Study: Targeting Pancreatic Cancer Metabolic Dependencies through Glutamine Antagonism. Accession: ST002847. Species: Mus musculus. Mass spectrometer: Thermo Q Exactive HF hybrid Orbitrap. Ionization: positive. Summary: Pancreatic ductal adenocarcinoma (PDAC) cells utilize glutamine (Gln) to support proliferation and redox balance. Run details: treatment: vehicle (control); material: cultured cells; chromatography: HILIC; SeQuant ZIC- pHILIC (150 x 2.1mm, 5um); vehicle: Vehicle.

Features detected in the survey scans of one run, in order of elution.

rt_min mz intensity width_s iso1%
6.95 296.063 3.1e4 14 -
6.97 178.072 1.5e5 21 -
6.97 137.425 1.4e5 15 -
6.97 78.012 1.3e5 8 -
6.97 78.057 1.2e5 5 -
6.97 78.039 1.0e5 12 -
6.97 152.107 8.1e4 9 -
6.97 136.781 5.9e4 13 -
6.97 137.311 4.8e4 12 -
6.97 216.767 4.7e4 32 -
6.97 121.964 4.7e4 30 -
6.97 330.059 4.2e4 14 -
6.97 405.199 3.7e4 26 -
6.97 170.096 3.5e4 26 -
6.99 212.208 2.0e5 4 -
6.99 136.668 1.5e5 14 -
6.99 121.937 1.1e5 15 -
6.99 78.051 9.9e4 18 -
6.99 205.118 9.7e4 25 -
6.99 121.961 8.1e4 20 -
6.99 144.081 7.5e4 6 -
6.99 121.941 7.0e4 15 -
6.99 160.025 6.3e4 12 -
6.99 93.765 5.6e4 19 -
6.99 78.063 4.2e4 6 -
6.99 136.037 3.9e4 16 -
7.02 78.036 2.1e5 12 -
7.02 94.040 1.7e5 19 -
7.02 487.722 1.3e5 7 -
7.02 78.058 1.1e5 9 -
7.02 88.076 1.0e5 14 -
7.02 144.065 9.6e4 26 -
7.02 121.975 8.4e4 19 -
7.02 67.030 8.4e4 9 -
7.02 136.668 6.7e4 14 -
7.02 78.041 6.7e4 9 -
7.02 241.992 5.9e4 22 -
7.02 705.588 5.7e4 10 -
7.02 763.592 5.4e4 12 -
7.02 78.055 5.2e4 29 -
7.02 761.620 5.0e4 33 -
7.02 121.965 4.2e4 26 -
7.02 78.081 4.0e4 11 -
7.02 93.768 3.5e4 18 -
7.04 78.048 2.4e5 5 -
7.04 487.736 1.6e5 15 -
7.04 137.070 1.4e5 24 -
7.04 181.010 1.4e5 16 -
7.04 300.289 1.2e5 52 30
7.04 121.902 6.9e4 9 -
7.04 121.938 6.7e4 14 -
7.04 142.086 6.7e4 68 -
7.04 401.249 6.6e4 22 -
7.04 121.947 6.5e4 31 -
7.04 78.028 6.3e4 15 -
7.04 121.943 6.3e4 21 -
7.04 487.555 5.5e4 12 -
7.04 78.002 4.8e4 19 -
7.04 201.052 4.5e4 15 -
7.04 121.917 4.2e4 15 -
7.04 102.055 4.0e4 25 -
7.04 336.179 3.4e4 7 -
7.06 78.036 1.4e5 14 -
7.06 240.108 8.9e4 21 -
7.06 160.025 6.1e4 12 -
7.06 194.117 5.3e4 117 -
7.06 766.570 5.2e4 15 -
7.06 255.144 3.6e4 7 -
7.08 137.427 1.9e5 7 -
7.08 370.114 1.8e5 21 -
7.08 78.025 1.7e5 10 -
7.08 137.028 1.6e5 16 -
7.08 212.149 1.5e5 21 -
7.08 137.396 1.2e5 11 -
7.08 78.013 7.7e4 9 -
7.08 121.887 5.9e4 16 -
7.08 312.127 5.7e4 13 -
7.08 137.537 5.6e4 22 -
7.08 177.000 4.9e4 20 -
7.08 187.127 3.1e4 18 -
7.10 78.025 1.8e5 6 -
7.10 78.037 1.6e5 10 -
7.10 137.103 1.5e5 9 -
7.10 239.993 1.4e5 25 -
7.10 78.041 7.5e4 27 -
7.10 121.888 5.9e4 9 -
7.10 210.114 5.2e4 9 -
7.10 129.066 4.4e4 68 -
7.12 121.954 2.2e5 17 -
7.12 121.910 2.1e5 10 -
7.12 78.059 9.5e4 25 -
7.12 121.976 6.6e4 9 -
7.12 138.078 4.1e4 10 -
7.14 136.989 2.2e5 8 -
7.14 78.048 1.6e5 9 -
7.14 200.054 8.8e4 8 -
7.14 121.944 7.1e4 16 -
7.14 120.066 6.6e4 19 -
7.14 78.014 6.4e4 11 -
7.14 78.002 3.5e4 16 -
7.16 121.933 1.9e5 9 -
7.16 78.048 1.6e5 10 -
7.16 121.911 1.6e5 8 -
7.16 78.026 1.2e5 9 -
7.16 78.060 6.3e4 10 -
7.16 578.272 4.9e4 35 -
7.16 280.263 4.3e4 37 -
7.16 475.213 3.7e4 20 -
7.16 128.954 3.5e4 14 -
7.16 399.346 3.3e4 30 -
7.18 256.263 3.5e4 21 -
7.18 262.165 3.2e4 14 -
7.18 799.638 3.1e4 8 -
7.21 121.935 1.0e5 15 -
7.21 222.079 4.1e4 20 -
7.21 284.330 3.3e4 32 -
7.21 790.556 3.1e4 22 -
7.23 275.157 1.7e5 12 -
7.23 246.144 8.6e4 27 -
7.25 121.955 1.7e5 25 -
7.25 228.097 1.2e5 19 -
7.25 103.956 1.1e5 17 -
7.27 228.196 7.7e4 16 -
7.27 200.237 5.2e4 35 -
7.27 289.640 4.3e4 59 -
7.27 244.190 3.5e4 29 -
7.27 121.966 3.3e4 21 -
7.27 227.114 3.1e4 25 -
7.29 174.076 9.5e4 22 -
7.29 215.102 4.8e4 45 -
7.29 126.066 3.2e4 18 -
7.29 461.137 3.2e4 15 -
7.31 212.149 1.8e5 5 -
7.31 132.074 7.9e4 8 -
7.31 183.088 6.4e4 14 -
7.31 251.054 3.7e4 15 -
7.31 86.111 3.3e4 13 -
7.34 81.045 9.2e4 44 -
7.34 94.066 6.8e4 18 -
7.34 237.911 4.5e4 37 -
7.36 136.076 7.9e4 21 -
7.36 133.099 5.7e4 17 -
7.36 176.066 5.5e4 15 -
7.36 468.244 4.6e4 28 -
7.36 139.089 4.4e4 12 -
7.36 514.311 4.0e4 19 -
7.36 249.184 3.3e4 17 -
7.36 141.123 3.2e4 13 -
7.36 211.367 3.1e4 14 -
7.38 192.065 1.2e5 18 -
7.38 78.048 9.8e4 13 -
7.38 384.220 4.8e4 10 -
7.38 139.149 4.6e4 14 -
7.38 86.083 3.9e4 17 -
7.38 87.094 3.7e4 16 -
7.38 173.128 3.5e4 18 -
7.38 447.159 3.4e4 15 -
7.38 252.048 3.4e4 10 -
7.40 194.084 2.0e5 38 11
7.40 212.039 1.8e5 21 12
7.40 136.062 1.4e5 23 -
7.40 101.071 1.1e5 9 -
7.40 121.955 1.1e5 5 -
7.40 88.076 9.7e4 14 -
7.40 78.037 8.9e4 11 -
7.40 144.102 7.1e4 18 -
7.40 113.071 5.0e4 43 -
7.40 125.000 4.3e4 21 -
7.40 100.040 4.3e4 11 -
7.40 117.102 3.5e4 27 -
7.40 183.083 3.1e4 6 -
7.40 210.080 3.1e4 12 -
7.42 91.107 1.6e5 16 -
7.42 78.036 1.0e5 8 -
7.42 132.075 8.5e4 11 -
7.42 217.068 5.4e4 14 -
7.42 139.089 4.4e4 10 -
7.42 228.122 4.2e4 32 -
7.42 531.406 4.2e4 21 -
7.42 140.125 3.8e4 21 -
7.42 146.060 3.4e4 12 -
7.42 214.180 3.2e4 22 -
7.44 239.102 1.1e5 21 -
7.44 212.769 3.8e4 44 -
7.44 210.096 3.2e4 15 -
7.46 121.930 1.4e5 5 -
7.46 121.953 1.1e5 6 -
7.46 212.828 5.3e4 25 -
7.48 196.121 9.0e4 15 -
7.48 381.084 5.5e4 10 -
7.48 212.033 3.1e4 12 -
7.50 212.151 2.1e5 6 -
7.50 88.076 8.5e4 9 -
7.50 132.129 6.8e4 12 -
7.50 212.208 6.0e4 9 -
7.50 178.107 4.6e4 14 -
7.53 228.196 9.7e4 45 -
7.53 261.126 6.9e4 22 -
7.53 211.984 6.3e4 63 -
7.53 206.024 6.1e4 8 -
7.53 187.108 5.2e4 6 -
7.53 297.123 4.3e4 18 -
7.55 190.107 2.1e5 21 -
7.55 313.051 5.3e4 12 -
7.55 840.645 3.6e4 27 -
7.57 121.934 1.8e5 8 -
7.57 332.095 7.6e4 12 -
7.57 219.097 7.0e4 18 -
7.57 204.056 4.3e4 12 -
7.59 78.048 1.2e5 12 -
7.59 503.160 7.7e4 15 -
7.59 269.168 4.1e4 7 -
7.59 293.074 3.9e4 26 -
7.59 310.258 3.5e4 26 -
7.61 137.073 1.5e5 6 -
7.61 121.956 1.4e5 6 -
7.61 121.944 7.4e4 25 -
7.61 121.888 7.4e4 28 -
7.61 360.106 7.3e4 25 -
7.61 121.977 6.8e4 6 -
7.64 139.052 1.6e5 21 -
7.64 78.037 1.6e5 13 -
7.64 487.736 1.5e5 25 -
7.64 136.697 1.1e5 20 -
7.64 78.044 7.6e4 15 -
7.64 121.939 7.2e4 21 -
7.64 78.023 6.7e4 23 -
7.64 121.947 6.0e4 24 -
7.64 487.915 5.2e4 28 -
7.64 121.962 4.8e4 23 -
7.64 121.917 4.2e4 8 -
7.64 748.582 3.6e4 35 -
7.64 232.129 3.2e4 41 -
7.66 137.103 2.3e5 13 -
7.66 121.909 2.3e5 9 -
7.66 137.066 1.1e5 19 -
7.66 137.023 9.2e4 16 -
7.66 763.600 5.1e4 38 -
7.66 121.865 4.3e4 28 -
7.66 843.665 4.1e4 32 -
7.66 132.054 3.8e4 17 -
7.66 791.624 3.6e4 20 -
7.66 168.090 3.5e4 11 -
7.66 310.309 3.4e4 7 -
7.66 85.029 3.3e4 13 -
7.68 78.025 2.1e5 16 -
7.68 480.174 1.9e5 25 -
7.68 653.323 1.4e5 23 30
7.68 487.725 1.2e5 11 -
7.68 116.071 1.2e5 15 -
7.68 78.059 9.9e4 5 -
7.68 78.013 9.3e4 9 -
7.68 121.887 8.8e4 11 -
7.68 121.975 8.6e4 8 -
7.68 373.061 5.5e4 28 -
7.68 198.124 5.2e4 36 -
7.68 812.670 5.0e4 28 -
7.68 758.603 4.8e4 41 -
7.68 227.139 4.8e4 20 -
7.70 78.024 2.3e5 5 -
7.70 78.036 2.0e5 5 -
7.70 78.047 1.7e5 10 -
7.70 94.040 1.6e5 20 -
7.70 373.714 1.3e5 21 -
7.70 121.908 1.2e5 5 -
7.70 308.046 1.0e5 38 -
7.70 561.154 8.9e4 21 -
7.70 78.013 8.3e4 7 -
7.70 78.041 8.0e4 24 -
7.70 309.041 7.6e4 33 -
7.70 121.942 6.7e4 8 -
7.70 487.549 5.4e4 7 -
7.70 89.055 4.8e4 13 -
7.70 372.150 4.0e4 25 -
7.70 93.767 3.6e4 21 -
7.70 95.086 3.6e4 11 -
7.73 212.040 2.2e5 14 -
7.73 270.084 1.7e5 20 -
7.73 136.064 1.6e5 17 -
7.73 136.666 1.6e5 20 -
7.73 137.427 1.3e5 24 -
7.73 137.396 1.0e5 15 -
7.73 78.059 8.1e4 15 -
7.73 407.198 7.1e4 17 -
7.73 78.042 6.5e4 15 -
7.73 269.008 5.7e4 14 -
7.73 86.082 5.6e4 20 -
7.73 78.053 5.5e4 21 -
7.73 372.035 5.2e4 23 -
7.73 327.165 4.9e4 12 -
7.73 136.557 3.7e4 23 -
7.73 439.192 3.7e4 14 -
7.73 67.030 3.6e4 16 -
7.73 137.537 3.5e4 12 -
7.73 734.604 3.3e4 24 -
7.73 78.082 3.3e4 25 -
7.75 78.036 1.9e5 9 -
7.75 575.123 1.7e5 25 29
7.75 271.091 1.1e5 18 -
7.75 80.050 7.4e4 17 -
7.75 145.050 6.1e4 14 -
7.75 93.765 4.3e4 25 -
7.75 292.066 3.9e4 28 -
7.75 747.572 3.7e4 10 -
7.75 799.638 3.6e4 9 -
7.77 78.025 2.2e5 8 -
7.77 121.955 2.1e5 18 -
7.77 136.988 2.0e5 20 -
7.77 137.104 1.9e5 10 -
7.77 171.076 1.9e5 17 -
7.77 69.071 1.6e5 17 -
7.77 178.072 1.4e5 18 -
7.77 136.668 1.1e5 12 -
7.77 137.426 1.0e5 23 -
7.77 132.129 8.1e4 13 -
7.77 78.014 7.8e4 8 -
7.77 760.619 7.1e4 58 -
7.77 86.111 6.2e4 13 -
7.77 140.125 6.0e4 11 -
7.77 269.168 5.7e4 15 -
7.77 141.066 4.8e4 7 -
7.77 795.628 3.9e4 56 -
7.77 87.266 3.8e4 38 -
7.79 487.730 1.4e5 19 -
7.79 87.094 5.6e4 11 -
7.79 133.099 5.1e4 14 -
7.79 93.766 3.2e4 16 -
7.82 78.048 2.1e5 8 -
7.82 400.181 1.2e5 17 -
7.82 121.957 1.1e5 8 -
7.82 88.076 9.8e4 15 -
7.82 78.060 8.1e4 23 -
7.82 137.064 7.8e4 24 -
7.82 85.048 7.3e4 14 -
7.82 121.977 7.0e4 8 -
7.82 78.061 6.0e4 8 -
7.82 79.042 5.7e4 25 -
7.82 141.123 5.3e4 8 -
7.82 98.985 5.1e4 9 -
7.82 216.769 3.4e4 25 -
7.82 82.052 3.4e4 9 -
7.84 121.954 2.3e5 21 -
7.84 748.614 2.2e5 33 -
7.84 74.087 1.3e5 14 -
7.84 78.026 1.2e5 9 -
7.84 78.042 6.2e4 17 -
7.84 147.983 5.2e4 13 -
7.84 280.263 4.4e4 25 -
7.84 121.966 4.4e4 29 -
7.84 78.054 3.1e4 29 -
7.86 121.932 2.3e5 7 -
7.86 78.048 1.5e5 5 -
7.86 78.037 1.0e5 33 -
7.86 78.015 5.3e4 15 -
7.86 92.095 4.1e4 17 -
7.86 376.046 3.9e4 9 -
7.86 228.123 3.3e4 36 -
7.86 514.311 3.1e4 12 -
7.88 121.949 7.7e4 17 -
7.88 121.903 6.8e4 9 -
7.88 121.942 5.9e4 11 -
7.88 121.925 5.0e4 5 -
7.88 127.073 4.1e4 24 -
7.88 100.040 3.6e4 16 -
7.88 820.640 3.2e4 14 -
7.88 531.406 3.1e4 24 -
7.90 121.909 1.7e5 9 -
7.90 139.089 5.9e4 18 -
7.90 212.163 3.1e4 15 -
7.93 212.038 2.1e5 13 -
7.93 88.076 1.2e5 6 -
7.95 314.170 4.6e4 24 -
7.97 137.017 1.5e5 5 -
7.97 313.051 4.9e4 11 -
7.97 244.190 4.0e4 48 -
7.99 473.176 6.6e4 11 -
8.01 193.133 5.6e4 12 -
8.01 189.087 3.8e4 19 -
8.01 121.887 3.8e4 19 -
8.01 109.101 3.1e4 64 -
8.03 121.910 1.2e5 16 -
8.03 78.048 9.1e4 11 -
8.03 78.037 8.7e4 20 -
8.03 111.059 6.4e4 16 -
8.03 278.612 6.0e4 20 -
8.06 121.933 1.4e5 12 -
8.06 78.025 1.1e5 13 -
8.06 121.955 9.4e4 12 -
8.06 156.107 8.5e4 15 -
8.06 211.365 6.3e4 49 -
8.06 212.829 5.7e4 30 -
8.06 763.595 3.4e4 23 -
8.06 384.220 3.2e4 36 -
8.08 134.031 3.4e4 15 -
8.11 118.065 9.8e4 19 -
8.11 808.581 7.9e4 65 -
8.11 108.060 6.4e4 16 -
8.11 147.984 4.9e4 10 -
8.11 234.049 3.4e4 7 -
8.13 212.150 2.3e5 16 -
